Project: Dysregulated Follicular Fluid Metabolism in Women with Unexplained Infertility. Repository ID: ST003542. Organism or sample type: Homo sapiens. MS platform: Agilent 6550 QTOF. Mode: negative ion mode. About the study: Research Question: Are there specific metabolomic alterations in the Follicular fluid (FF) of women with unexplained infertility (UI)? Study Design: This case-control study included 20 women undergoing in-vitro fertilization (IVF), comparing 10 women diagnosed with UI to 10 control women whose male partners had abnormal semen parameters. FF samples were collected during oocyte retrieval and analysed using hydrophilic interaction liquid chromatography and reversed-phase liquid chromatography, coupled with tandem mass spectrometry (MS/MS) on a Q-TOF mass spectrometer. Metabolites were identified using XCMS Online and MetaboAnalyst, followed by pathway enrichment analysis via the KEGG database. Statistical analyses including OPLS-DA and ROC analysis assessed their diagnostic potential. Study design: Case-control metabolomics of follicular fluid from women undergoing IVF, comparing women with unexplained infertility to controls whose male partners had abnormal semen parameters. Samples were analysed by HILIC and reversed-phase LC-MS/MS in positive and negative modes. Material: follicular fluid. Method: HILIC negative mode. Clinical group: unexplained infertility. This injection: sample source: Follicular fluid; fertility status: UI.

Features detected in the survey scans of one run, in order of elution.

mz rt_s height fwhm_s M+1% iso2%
298.9932 910 4.1e2 18 - -
108.0453 910 4.0e2 8 - -
206.9903 910 3.4e2 6 - -
511.2911 912 5.5e2 47 - -
290.9035 912 4.7e2 25 - -
211.9313 912 4.3e2 18 - -
373.0846 912 4.2e2 10 - -
405.0006 912 3.7e2 7 - -
211.0002 913 4.1e2 14 - -
339.8930 913 3.7e2 15 - -
201.8018 913 3.6e2 9 - -
112.9852 913 3.4e2 15 - -
367.0003 913 2.8e2 9 - -
219.8429 914 7.4e2 15 - -
254.9871 914 5.6e2 18 - -
607.2666 915 3.6e2 15 - -
255.0083 915 3.1e2 6 - -
330.9191 916 9.9e2 62 - -
248.0426 916 6.0e2 30 - -
260.9991 916 4.7e2 19 - -
159.0287 916 4.1e2 15 - -
326.1855 918 6.9e2 42 - -
190.9949 918 5.2e2 5 - -
121.0284 918 4.4e2 37 - -
134.9754 918 4.2e2 12 - -
101.0243 918 4.1e2 14 - -
253.0139 918 3.1e2 12 - -
310.9027 919 7.5e2 16 - -
210.9734 919 7.5e2 26 - -
158.9485 919 5.9e2 13 - -
164.9971 919 4.3e2 19 - -
237.9163 919 4.3e2 11 - -
257.8195 919 4.1e2 16 - -
302.9255 919 3.5e2 31 - -
440.8729 919 3.4e2 29 - -
364.8870 919 3.3e2 15 - -
151.0141 920 6.6e2 9 - -
294.9988 920 4.5e2 17 - -
166.8298 921 3.7e2 12 - -
169.8332 921 3.1e2 12 - -
124.0067 923 6.4e2 25 - -
300.9939 923 5.3e2 23 - -
167.0197 923 4.9e2 23 - -
277.9306 923 4.3e2 23 - -
128.9958 923 3.6e2 26 - -
168.9920 926 1.1e3 61 - -
152.0018 926 7.9e2 29 - -
282.9998 926 5.8e2 14 - -
101.0224 926 4.8e2 8 - -
417.0039 926 3.9e2 12 - -
236.9804 928 1.2e3 15 - -
219.8455 928 7.2e2 11 - -
382.9937 928 4.8e2 13 - -
206.9868 928 4.3e2 11 - -
401.0040 930 6.3e2 47 - -
316.8955 930 4.5e2 12 - -
199.9516 931 5.9e2 15 - -
202.9945 931 5.8e2 14 - -
300.9898 931 5.8e2 15 - -
381.0255 931 5.7e2 12 - -
197.9577 932 9.5e2 52 - -
215.0560 932 9.1e2 38 - -
140.9754 932 6.2e2 13 - -
311.9101 932 6.0e2 37 - -
195.0294 932 5.9e2 21 - -
190.9975 932 5.4e2 12 - -
127.0032 932 5.3e2 31 - -
308.1001 932 4.3e2 12 - -
369.1685 932 3.6e2 9 - -
255.2315 933 8.4e2 94 - -
232.9816 935 8.2e2 12 - -
268.9853 935 8.0e2 44 - -
278.9302 935 7.7e2 32 - -
297.0262 935 7.6e2 19 - -
415.2143 935 3.9e2 9 - -
325.0165 938 7.1e2 14 - -
310.8962 938 6.4e2 14 - -
258.9996 938 5.5e2 17 - -
317.0976 938 4.7e2 16 - -
134.0175 938 4.5e2 52 - -
157.9418 940 6.1e2 50 - -
302.9877 940 5.8e2 21 - -
389.0031 940 3.1e2 17 - -
300.9661 942 6.2e2 19 - -
292.9840 942 5.1e2 23 - -
174.8258 942 4.7e2 14 - -
460.9678 942 4.4e2 33 - -
146.0231 942 4.4e2 24 - -
410.9976 942 2.9e2 19 - -
338.8890 944 8.6e2 19 - -
118.0296 944 5.6e2 55 - -
166.9942 944 5.6e2 17 - -
103.0020 944 4.8e2 33 - -
331.9176 944 3.0e2 35 - -
147.0286 947 1.1e3 74 - -
278.9274 947 6.9e2 61 - -
237.9150 947 6.7e2 18 - -
272.9352 947 6.5e2 34 - -
266.9903 947 6.2e2 29 - -
167.0207 947 4.2e2 12 - -
329.9224 947 4.1e2 29 - -
200.9503 950 1.2e3 93 - -
313.9014 950 7.8e2 51 - -
274.0521 950 7.8e2 25 - -
257.8174 950 6.8e2 19 - -
204.9870 950 5.7e2 19 - -
199.9538 950 5.4e2 40 - -
123.0196 950 5.1e2 8 - -
190.8921 950 3.8e2 10 - -
345.0880 951 9.8e2 29 - -
168.9648 951 9.8e2 31 - -
311.9064 951 9.4e2 58 - -
154.9940 951 7.6e2 32 - -
211.9745 951 6.0e2 22 - -
277.9325 951 3.9e2 16 - -
188.9705 953 6.8e2 42 - -
125.9954 953 4.7e2 19 - -
323.0170 953 4.0e2 13 - -
364.8888 955 1.2e3 34 - -
332.9167 955 6.9e2 91 - -
334.9998 955 6.0e2 19 - -
271.8974 955 5.9e2 18 - -
164.9971 955 5.6e2 16 - -
109.0285 955 5.2e2 53 - -
206.9922 955 4.8e2 16 - -
112.9858 955 4.8e2 13 - -
195.9772 955 3.8e2 8 - -
275.9337 955 3.8e2 21 - -
163.8401 955 3.5e2 18 - -
276.9313 957 1.2e3 135 - -
252.9253 957 1.0e3 56 - -
136.9356 957 7.6e2 64 - -
335.9014 957 7.4e2 65 - -
238.9134 957 7.4e2 44 - -
137.8911 957 6.4e2 52 - -
374.8598 957 5.5e2 20 - -
329.0080 957 4.8e2 19 - -
128.0101 957 4.0e2 45 - -
163.0031 961 1.3e3 59 - -
251.0337 961 8.8e2 48 - -
132.8965 961 8.0e2 13 - -
396.8653 961 7.7e2 51 - -
346.8774 961 7.3e2 52 - -
237.9160 961 7.2e2 34 - -
296.8828 961 7.1e2 49 - -
197.9537 961 7.0e2 19 - -
142.0145 961 6.8e2 54 - -
366.8845 963 1.4e3 35 - -
215.0317 963 1.1e3 27 - -
145.0128 963 9.7e2 52 - -
158.9873 963 9.2e2 41 - -
137.0215 963 7.4e2 32 - -
318.8880 963 6.7e2 48 - -
119.0164 963 6.5e2 22 - -
398.8628 963 6.4e2 33 - -
197.0457 963 6.3e2 22 - -
146.0234 963 5.5e2 77 - -
153.0188 963 5.1e2 84 - -
154.9981 966 1.3e3 20 - -
261.0884 966 1.2e3 29 - -
212.9664 966 1.1e3 27 - -
361.0070 966 1.1e3 29 - -
272.8871 966 1.1e3 35 - -
343.9940 966 1.0e3 25 - -
220.9847 966 1.0e3 67 - -
372.8635 966 9.6e2 44 - -
326.0879 966 8.6e2 22 - -
369.0351 966 7.4e2 27 - -
332.9984 966 7.2e2 51 - -
434.9724 966 7.2e2 32 - -
169.8326 966 6.7e2 62 - -
171.8321 966 6.2e2 43 - -
368.8784 966 6.0e2 22 - -
287.0707 966 5.7e2 23 - -
355.9983 966 4.7e2 42 - -
404.1282 970 1.4e3 59 - -
212.0020 970 1.1e3 38 - -
317.0970 970 1.1e3 26 - -
445.3317 970 1.0e3 25 - -
401.0070 970 1.0e3 35 - -
381.0175 970 1.0e3 27 - -
358.9913 970 8.8e2 66 - -
326.0267 970 8.8e2 27 - -
365.2703 970 8.8e2 42 - -
293.1763 970 8.7e2 40 - -
311.2227 970 8.2e2 20 - -
391.2835 970 7.8e2 32 - -
495.3007 970 7.3e2 35 - -
355.1038 970 7.2e2 19 - -
465.3576 970 7.0e2 23 - -
489.3578 970 6.5e2 22 - -
308.0986 970 6.4e2 25 - -
285.0397 970 6.3e2 33 - -
128.0349 970 6.2e2 59 - -
139.0014 970 6.2e2 40 - -
367.0008 970 6.1e2 33 - -
363.0031 970 5.9e2 30 - -
108.0445 970 5.4e2 54 - -
449.0036 970 5.1e2 35 - -
149.0007 970 4.0e2 22 - -
